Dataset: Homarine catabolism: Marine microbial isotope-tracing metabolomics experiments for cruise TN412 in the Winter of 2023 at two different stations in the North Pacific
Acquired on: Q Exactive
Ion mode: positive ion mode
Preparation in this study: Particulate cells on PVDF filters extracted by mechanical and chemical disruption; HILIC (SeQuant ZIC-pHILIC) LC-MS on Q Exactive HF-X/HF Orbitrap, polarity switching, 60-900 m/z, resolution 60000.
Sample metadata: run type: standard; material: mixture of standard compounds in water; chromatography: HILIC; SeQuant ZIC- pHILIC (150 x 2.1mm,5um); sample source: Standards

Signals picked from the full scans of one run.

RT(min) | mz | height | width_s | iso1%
6.03 | 91.051 | 3.4e4 | 7 | -
6.04 | 93.045 | 2.4e4 | 5 | -
6.06 | 312.041 | 1.3e5 | 57 | -
6.06 | 284.295 | 1.3e5 | 134 | -
6.06 | 400.244 | 9.9e4 | 237 | -
6.06 | 250.051 | 6.8e4 | 27 | -
6.06 | 335.978 | 4.8e4 | 18 | -
6.06 | 97.992 | 3.7e4 | 54 | -
6.07 | 261.121 | 1.2e5 | 60 | -
6.07 | 340.348 | 4.9e4 | 26 | -
6.07 | 157.097 | 4.1e4 | 28 | -
6.07 | 227.211 | 3.6e4 | 15 | -
6.07 | 112.076 | 2.6e4 | 6 | -
6.09 | 143.082 | 1.2e5 | 19 | -
6.10 | 140.059 | 1.8e5 | 9 | -
6.10 | 89.080 | 2.8e4 | 6 | -
6.10 | 245.095 | 2.7e4 | 14 | -
6.12 | 125.071 | 2.0e5 | 77 | -
6.12 | 405.199 | 6.2e4 | 14 | -
6.12 | 159.030 | 3.3e4 | 19 | -
6.12 | 98.061 | 3.2e4 | 7 | -
6.12 | 219.048 | 2.7e4 | 17 | -
6.13 | 241.004 | 5.8e4 | 12 | -
6.13 | 216.096 | 3.7e4 | 9 | -
6.13 | 230.140 | 3.1e4 | 29 | -
6.15 | 384.072 | 2.2e5 | 39 | -
6.15 | 223.977 | 1.9e5 | 429 | -
6.15 | 282.030 | 4.1e4 | 18 | -
6.18 | 234.918 | 6.6e4 | 19 | -
6.18 | 64.016 | 5.9e4 | 19 | -
6.18 | 310.310 | 3.6e4 | 13 | -
6.18 | 274.910 | 2.8e4 | 7 | -
6.19 | 277.199 | 2.0e5 | 188 | -
6.19 | 240.142 | 1.5e5 | 103 | -
6.19 | 67.055 | 8.5e4 | 140 | -
6.19 | 256.059 | 4.0e4 | 11 | -
6.21 | 180.159 | 6.8e4 | 86 | -
6.21 | 137.635 | 5.9e4 | 11 | -
6.21 | 137.082 | 3.9e4 | 5 | -
6.22 | 96.081 | 9.2e4 | 38 | -
6.22 | 195.123 | 7.5e4 | 11 | -
6.22 | 256.166 | 7.0e4 | 44 | -
6.22 | 138.477 | 6.2e4 | 12 | -
6.22 | 223.097 | 5.0e4 | 16 | -
6.22 | 106.066 | 4.6e4 | 19 | -
6.22 | 208.170 | 3.9e4 | 11 | -
6.24 | 119.061 | 1.1e5 | 21 | -
6.24 | 112.051 | 5.1e4 | 16 | -
6.24 | 138.141 | 3.8e4 | 8 | -
6.25 | 140.062 | 2.0e5 | 22 | -
6.25 | 124.042 | 5.6e4 | 8 | -
6.25 | 313.143 | 5.5e4 | 4 | -
6.25 | 89.060 | 3.4e4 | 6 | -
6.27 | 168.946 | 9.0e4 | 16 | -
6.27 | 97.089 | 4.5e4 | 19 | -
6.30 | 230.248 | 7.2e4 | 39 | -
6.30 | 60.064 | 6.5e4 | 24 | -
6.30 | 227.211 | 5.1e4 | 7 | -
6.31 | 96.045 | 1.1e5 | 24 | -
6.31 | 93.058 | 8.8e4 | 21 | -
6.31 | 138.175 | 5.0e4 | 24 | -
6.34 | 136.062 | 1.4e5 | 54 | -
6.34 | 263.114 | 7.7e4 | 11 | -
6.36 | 122.071 | 2.4e5 | 5 | -
6.36 | 110.072 | 2.0e5 | 12 | -
6.36 | 97.076 | 1.9e5 | 4 | -
6.36 | 112.051 | 5.3e4 | 4 | -
6.38 | 241.155 | 1.5e5 | 245 | -
6.38 | 315.301 | 4.6e4 | 7 | -
6.39 | 94.046 | 8.9e4 | 8 | -
6.39 | 138.477 | 7.3e4 | 9 | -
6.41 | 274.274 | 9.7e4 | 89 | -
6.41 | 128.067 | 7.7e4 | 7 | -
6.41 | 125.700 | 7.4e4 | 13 | -
6.41 | 337.154 | 7.0e4 | 18 | -
6.41 | 126.171 | 4.6e4 | 10 | -
6.42 | 128.071 | 1.8e5 | 20 | -
6.42 | 252.122 | 1.4e5 | 14 | -
6.42 | 248.170 | 8.7e4 | 28 | -
6.42 | 290.269 | 7.9e4 | 46 | -
6.42 | 126.435 | 6.1e4 | 12 | -
6.42 | 112.421 | 5.3e4 | 19 | -
6.44 | 170.030 | 1.2e5 | 18 | -
6.44 | 78.034 | 8.5e4 | 24 | -
6.44 | 463.400 | 5.3e4 | 13 | -
6.45 | 500.129 | 6.1e4 | 7 | -
6.45 | 163.123 | 6.1e4 | 30 | -
6.45 | 195.123 | 5.1e4 | 7 | -
6.47 | 95.025 | 9.9e4 | 46 | -
6.47 | 161.096 | 7.9e4 | 169 | -
6.48 | 376.047 | 1.9e5 | 24 | -
6.48 | 91.042 | 1.4e5 | 27 | -
6.48 | 497.136 | 9.0e4 | 17 | -
6.48 | 150.066 | 5.6e4 | 6 | -
6.50 | 193.134 | 1.0e5 | 31 | -
6.50 | 359.136 | 7.1e4 | 7 | -
6.50 | 125.992 | 5.4e4 | 7 | -
6.51 | 113.035 | 1.2e5 | 24 | -
6.51 | 311.022 | 1.2e5 | 25 | -
6.51 | 178.123 | 7.7e4 | 43 | -
6.51 | 126.141 | 6.6e4 | 8 | -
6.53 | 177.055 | 5.6e4 | 69 | -
6.53 | 140.107 | 5.6e4 | 15 | -
6.54 | 144.081 | 2.0e5 | 25 | -
6.54 | 142.086 | 8.8e4 | 83 | -
6.54 | 105.045 | 6.5e4 | 23 | -
6.56 | 70.066 | 8.5e4 | 38 | -
6.56 | 216.095 | 4.1e4 | 8 | -
6.56 | 316.285 | 3.6e4 | 12 | -
6.56 | 395.005 | 3.5e4 | 11 | -
6.57 | 247.156 | 1.3e5 | 17 | -
6.57 | 478.147 | 9.3e4 | 11 | -
6.57 | 184.119 | 5.3e4 | 5 | -
6.59 | 77.039 | 1.2e5 | 34 | -
6.59 | 112.175 | 6.9e4 | 13 | -
6.59 | 117.102 | 4.3e4 | 26 | -
6.60 | 225.207 | 1.6e5 | 67 | -
6.60 | 123.094 | 9.4e4 | 22 | -
6.60 | 333.184 | 7.7e4 | 15 | -
6.60 | 415.295 | 7.1e4 | 19 | -
6.60 | 533.111 | 6.4e4 | 5 | -
6.60 | 143.082 | 6.3e4 | 6 | -
6.60 | 459.431 | 6.2e4 | 15 | -
6.60 | 418.138 | 3.4e4 | 5 | -
6.60 | 267.059 | 3.2e4 | 10 | -
6.62 | 493.166 | 2.1e5 | 20 | 26
6.62 | 97.077 | 1.8e5 | 4 | -
6.62 | 140.082 | 1.7e5 | 4 | -
6.62 | 89.071 | 1.4e5 | 4 | -
6.62 | 95.050 | 1.2e5 | 30 | -
6.62 | 137.082 | 1.2e5 | 6 | -
6.62 | 117.066 | 1.0e5 | 5 | -
6.62 | 102.067 | 9.6e4 | 6 | -
6.62 | 250.051 | 8.3e4 | 36 | -
6.62 | 127.087 | 7.8e4 | 14 | -
6.62 | 336.326 | 7.6e4 | 71 | -
6.62 | 383.218 | 6.2e4 | 38 | -
6.62 | 136.087 | 6.0e4 | 6 | -
6.62 | 149.082 | 5.8e4 | 17 | -
6.62 | 111.092 | 4.2e4 | 36 | -
6.62 | 345.066 | 3.9e4 | 16 | -
6.63 | 124.103 | 8.8e4 | 23 | -
6.63 | 102.047 | 8.2e4 | 25 | -
6.63 | 79.055 | 8.1e4 | 19 | -
6.65 | 360.228 | 1.1e5 | 19 | -
6.65 | 128.107 | 7.8e4 | 52 | -
6.65 | 241.004 | 5.0e4 | 14 | -
6.65 | 195.123 | 4.5e4 | 29 | -
6.65 | 149.117 | 4.1e4 | 8 | -
6.66 | 430.130 | 1.0e5 | 20 | -
6.66 | 98.985 | 4.5e4 | 11 | -
6.68 | 373.081 | 1.8e5 | 18 | -
6.68 | 439.102 | 5.6e4 | 27 | -
6.68 | 343.296 | 4.2e4 | 52 | -
6.68 | 159.030 | 3.2e4 | 14 | -
6.69 | 417.135 | 1.9e5 | 26 | -
6.69 | 107.077 | 1.3e5 | 10 | -
6.69 | 256.166 | 6.4e4 | 58 | -
6.69 | 279.159 | 4.9e4 | 6 | -
6.69 | 228.123 | 3.8e4 | 37 | -
6.71 | 365.207 | 5.0e4 | 10 | -
6.71 | 257.267 | 4.8e4 | 46 | -
6.71 | 64.017 | 4.4e4 | 33 | -
6.71 | 405.200 | 4.3e4 | 29 | -
6.71 | 475.141 | 4.1e4 | 6 | -
6.71 | 150.027 | 3.7e4 | 49 | -
6.71 | 433.130 | 3.4e4 | 4 | -
6.74 | 112.200 | 2.7e4 | 22 | -
6.77 | 445.166 | 7.3e4 | 9 | -
6.77 | 335.978 | 4.7e4 | 23 | -
6.77 | 112.421 | 3.9e4 | 14 | -
6.77 | 95.019 | 2.7e4 | 6 | -
6.78 | 168.946 | 6.5e4 | 49 | -
6.78 | 302.065 | 3.4e4 | 13 | -
6.80 | 144.066 | 2.1e5 | 21 | -
6.80 | 313.176 | 1.1e5 | 241 | -
6.80 | 313.144 | 5.2e4 | 12 | -
6.80 | 132.066 | 4.0e4 | 28 | -
6.81 | 137.082 | 1.2e5 | 6 | -
6.81 | 87.056 | 1.1e5 | 19 | -
6.81 | 284.295 | 1.0e5 | 29 | -
6.81 | 128.082 | 8.3e4 | 5 | -
6.81 | 166.975 | 6.1e4 | 46 | -
6.81 | 151.097 | 6.0e4 | 4 | -
6.81 | 139.098 | 4.7e4 | 5 | -
6.81 | 164.136 | 4.0e4 | 26 | -
6.81 | 282.030 | 3.5e4 | 10 | -
6.81 | 135.102 | 3.0e4 | 15 | -
6.81 | 87.092 | 2.9e4 | 21 | -
6.81 | 100.051 | 2.7e4 | 20 | -
6.81 | 135.067 | 2.7e4 | 11 | -
6.83 | 234.918 | 7.9e4 | 46 | -
6.83 | 338.056 | 5.3e4 | 37 | -
6.83 | 100.040 | 4.2e4 | 23 | -
6.83 | 366.373 | 3.1e4 | 16 | -
6.84 | 193.095 | 1.2e5 | 46 | -
6.84 | 198.185 | 4.6e4 | 85 | -
6.84 | 219.047 | 2.9e4 | 16 | -
6.86 | 97.040 | 3.4e4 | 16 | -
6.86 | 118.123 | 3.3e4 | 18 | -
6.86 | 123.103 | 3.1e4 | 6 | -
6.88 | 102.034 | 3.0e4 | 17 | -
6.89 | 330.264 | 3.6e4 | 11 | -
6.89 | 316.189 | 3.5e4 | 28 | -
6.89 | 233.112 | 3.3e4 | 10 | -
6.89 | 257.151 | 2.9e4 | 7 | -
6.91 | 341.104 | 4.9e4 | 27 | -
6.91 | 313.996 | 4.2e4 | 22 | -
6.91 | 97.089 | 3.5e4 | 56 | -
6.91 | 69.045 | 2.7e4 | 8 | -
6.91 | 415.212 | 2.5e4 | 9 | -
6.92 | 251.991 | 2.0e5 | 102 | -
6.92 | 199.169 | 4.1e4 | 52 | -
6.92 | 230.140 | 3.5e4 | 22 | -
6.92 | 262.144 | 3.1e4 | 9 | -
6.92 | 226.053 | 2.8e4 | 15 | -
6.92 | 114.128 | 2.6e4 | 25 | -
6.94 | 492.324 | 3.3e4 | 19 | -
6.94 | 141.114 | 3.3e4 | 13 | -
6.94 | 89.080 | 2.6e4 | 15 | -
6.95 | 274.910 | 4.0e4 | 23 | -
6.95 | 198.124 | 2.5e4 | 7 | -
6.97 | 112.062 | 4.6e4 | 17 | -
6.98 | 297.049 | 5.3e4 | 38 | -
6.98 | 102.128 | 2.9e4 | 6 | -
7.00 | 115.095 | 3.5e4 | 21 | -
7.00 | 89.060 | 2.5e4 | 15 | -
7.01 | 312.041 | 1.4e5 | 55 | -
7.01 | 111.067 | 3.5e4 | 21 | -
7.01 | 104.107 | 3.4e4 | 10 | -
7.01 | 171.138 | 3.3e4 | 21 | -
7.01 | 112.421 | 3.3e4 | 4 | -
7.01 | 160.097 | 3.0e4 | 10 | -
7.01 | 335.158 | 2.9e4 | 12 | -
7.03 | 252.025 | 4.6e4 | 45 | -
7.03 | 107.071 | 4.4e4 | 8 | -
7.03 | 109.076 | 4.2e4 | 42 | -
7.03 | 399.109 | 3.6e4 | 25 | -
7.03 | 310.311 | 3.6e4 | 40 | -
7.03 | 82.538 | 3.1e4 | 5 | -
7.03 | 428.276 | 2.8e4 | 8 | -
7.03 | 226.937 | 2.7e4 | 4 | -
7.03 | 222.113 | 2.7e4 | 6 | -
7.04 | 112.051 | 4.9e4 | 13 | -
7.04 | 112.175 | 3.9e4 | 13 | -
7.04 | 109.102 | 3.1e4 | 17 | -
7.04 | 168.069 | 2.7e4 | 15 | -
7.07 | 236.113 | 4.0e4 | 27 | -
7.07 | 124.044 | 2.7e4 | 6 | -
7.09 | 383.400 | 5.5e4 | 21 | -
7.09 | 144.927 | 4.1e4 | 26 | -
7.10 | 152.047 | 4.1e4 | 27 | -
7.10 | 219.048 | 3.6e4 | 7 | -
7.10 | 354.099 | 2.8e4 | 10 | -
7.10 | 202.922 | 2.5e4 | 6 | -
7.10 | 135.102 | 2.5e4 | 6 | -
7.12 | 73.065 | 5.2e4 | 71 | -
7.12 | 149.117 | 4.1e4 | 25 | -
7.12 | 362.024 | 3.7e4 | 14 | -
7.12 | 319.055 | 3.2e4 | 32 | -
7.13 | 258.135 | 1.7e5 | 18 | 15
7.13 | 284.087 | 3.9e4 | 14 | -
7.13 | 154.086 | 3.1e4 | 15 | -
7.15 | 256.059 | 5.4e4 | 49 | -
7.15 | 112.051 | 5.1e4 | 16 | -
7.15 | 492.324 | 4.0e4 | 8 | -
7.15 | 183.102 | 3.6e4 | 5 | -
7.15 | 91.051 | 3.5e4 | 49 | -
7.17 | 360.015 | 5.0e4 | 14 | -
7.17 | 89.108 | 3.9e4 | 35 | -
7.17 | 108.081 | 3.2e4 | 8 | -
7.18 | 200.054 | 1.5e5 | 16 | -
7.18 | 178.072 | 7.7e4 | 13 | -
7.18 | 202.992 | 6.7e4 | 16 | -
7.18 | 136.630 | 5.4e4 | 16 | -
7.18 | 387.026 | 4.8e4 | 11 | -
7.18 | 137.463 | 4.8e4 | 15 | -
7.18 | 126.092 | 4.1e4 | 37 | -
7.18 | 215.089 | 3.3e4 | 13 | -
7.18 | 137.165 | 2.7e4 | 9 | -
7.20 | 119.036 | 2.1e5 | 16 | -
7.20 | 273.084 | 1.7e5 | 11 | -
7.20 | 94.041 | 8.1e4 | 13 | -
7.20 | 160.025 | 7.3e4 | 12 | -
7.20 | 392.288 | 4.3e4 | 22 | -
7.20 | 279.159 | 3.9e4 | 28 | -
7.20 | 120.972 | 3.9e4 | 38 | -
7.20 | 217.089 | 3.8e4 | 38 | -
7.20 | 112.201 | 2.4e4 | 15 | -
7.21 | 62.982 | 1.5e5 | 67 | -
7.21 | 181.010 | 1.3e5 | 14 | -
7.21 | 251.985 | 6.3e4 | 91 | -
7.23 | 224.114 | 5.5e4 | 15 | -
7.23 | 262.105 | 4.6e4 | 9 | -
7.23 | 383.400 | 4.2e4 | 17 | -
7.23 | 98.985 | 3.5e4 | 18 | -
7.24 | 210.135 | 6.2e4 | 16 | -
7.24 | 311.040 | 3.6e4 | 13 | -
7.24 | 222.113 | 2.5e4 | 4 | -
7.26 | 110.035 | 1.7e5 | 16 | -
7.26 | 233.112 | 4.8e4 | 27 | -
7.27 | 102.092 | 2.3e5 | 364 | -
7.27 | 212.033 | 1.1e5 | 50 | -
7.29 | 172.097 | 4.0e4 | 47 | -
7.29 | 227.202 | 3.3e4 | 7 | -
7.29 | 107.967 | 2.7e4 | 8 | -
7.30 | 112.421 | 3.7e4 | 13 | -
7.32 | 144.065 | 2.5e4 | 7 | -
7.33 | 95.019 | 2.8e4 | 18 | -
7.33 | 340.348 | 2.4e4 | 10 | -
7.35 | 144.077 | 2.9e4 | 10 | -
7.36 | 399.109 | 3.3e4 | 15 | -
7.38 | 115.095 | 3.7e4 | 17 | -
7.38 | 226.053 | 2.8e4 | 6 | -
7.39 | 268.140 | 8.4e4 | 10 | -
7.39 | 365.207 | 3.9e4 | 10 | -
7.41 | 94.066 | 1.1e5 | 60 | -
7.41 | 341.103 | 4.2e4 | 21 | -
7.41 | 222.113 | 3.7e4 | 7 | -
7.41 | 473.198 | 3.6e4 | 19 | -
7.41 | 259.148 | 3.6e4 | 21 | -
7.42 | 255.091 | 2.1e5 | 33 | -
7.42 | 213.094 | 6.3e4 | 9 | -
7.42 | 282.030 | 4.9e4 | 14 | -
7.42 | 316.188 | 3.3e4 | 7 | -
7.44 | 112.062 | 3.4e4 | 17 | -
7.46 | 141.051 | 8.9e4 | 38 | -
7.46 | 112.175 | 5.7e4 | 9 | -
7.46 | 76.111 | 2.8e4 | 7 | -
7.47 | 146.980 | 9.2e4 | 284 | -
7.47 | 199.181 | 3.4e4 | 19 | -
7.47 | 315.158 | 3.3e4 | 7 | -
7.49 | 176.066 | 1.0e5 | 13 | -
7.49 | 387.154 | 4.0e4 | 10 | -
7.50 | 250.051 | 1.4e5 | 14 | -
7.50 | 445.165 | 7.4e4 | 11 | -
7.50 | 234.056 | 3.2e4 | 16 | -
7.50 | 427.141 | 3.1e4 | 9 | -
7.52 | 87.100 | 8.9e4 | 13 | -
7.53 | 166.098 | 2.3e5 | 4 | -
7.53 | 114.067 | 2.2e5 | 4 | -
7.53 | 165.114 | 2.1e5 | 4 | -
7.53 | 232.120 | 2.0e5 | 4 | -
7.53 | 111.056 | 2.0e5 | 4 | -
7.53 | 108.056 | 1.9e5 | 4 | -
7.53 | 384.109 | 1.8e5 | 16 | -
7.53 | 138.066 | 1.7e5 | 3 | -
7.53 | 127.087 | 1.6e5 | 5 | -
7.53 | 153.077 | 1.6e5 | 7 | -
7.53 | 103.087 | 1.5e5 | 4 | -
7.53 | 100.051 | 1.5e5 | 7 | -
7.53 | 109.076 | 1.4e5 | 5 | -
7.53 | 111.092 | 1.4e5 | 4 | -
7.53 | 87.056 | 1.3e5 | 4 | -
7.53 | 326.056 | 1.1e5 | 18 | -
7.53 | 125.108 | 9.4e4 | 54 | -
7.53 | 236.113 | 9.2e4 | 8 | -
7.53 | 195.124 | 9.0e4 | 4 | -
7.53 | 144.077 | 8.9e4 | 5 | -
7.53 | 141.066 | 8.7e4 | 16 | -
7.53 | 129.066 | 8.3e4 | 4 | -
7.53 | 244.118 | 7.6e4 | 5 | -
7.53 | 157.097 | 7.4e4 | 4 | -
7.53 | 116.071 | 6.6e4 | 8 | -
7.53 | 213.123 | 6.1e4 | 6 | -
7.53 | 168.069 | 5.9e4 | 3 | -
7.53 | 111.067 | 5.8e4 | 18 | -
7.53 | 228.123 | 5.5e4 | 12 | -
7.53 | 257.152 | 5.2e4 | 9 | -
7.53 | 88.051 | 5.1e4 | 13 | -
7.53 | 270.148 | 4.1e4 | 8 | -
7.53 | 152.047 | 3.9e4 | 24 | -
7.53 | 166.046 | 3.7e4 | 17 | -
7.53 | 114.128 | 3.2e4 | 13 | -
7.53 | 82.066 | 3.0e4 | 18 | -
7.55 | 234.185 | 5.2e4 | 13 | -
7.56 | 437.161 | 9.1e4 | 15 | -
7.56 | 77.073 | 7.9e4 | 15 | -
7.56 | 109.102 | 4.5e4 | 22 | -
7.56 | 100.025 | 4.2e4 | 15 | -
7.56 | 227.200 | 3.9e4 | 22 | -
7.56 | 133.099 | 3.6e4 | 7 | -
7.56 | 166.050 | 3.3e4 | 16 | -
7.56 | 130.086 | 3.0e4 | 16 | -
7.58 | 345.120 | 7.9e4 | 25 | -
7.58 | 270.071 | 5.9e4 | 11 | -
7.58 | 216.058 | 5.6e4 | 18 | -
7.58 | 97.040 | 3.8e4 | 18 | -
7.61 | 200.122 | 1.0e5 | 16 | -
7.61 | 91.030 | 9.6e4 | 32 | -
7.61 | 112.359 | 6.4e4 | 7 | -
7.61 | 236.124 | 5.9e4 | 7 | -
7.61 | 60.057 | 3.4e4 | 14 | -
7.63 | 98.097 | 9.7e4 | 28 | -
7.64 | 237.110 | 1.0e5 | 15 | -
7.64 | 156.014 | 9.5e4 | 10 | -
7.64 | 112.139 | 5.7e4 | 13 | -
7.64 | 175.059 | 3.7e4 | 9 | -
7.64 | 89.060 | 3.0e4 | 20 | -
7.66 | 563.130 | 4.0e4 | 15 | -
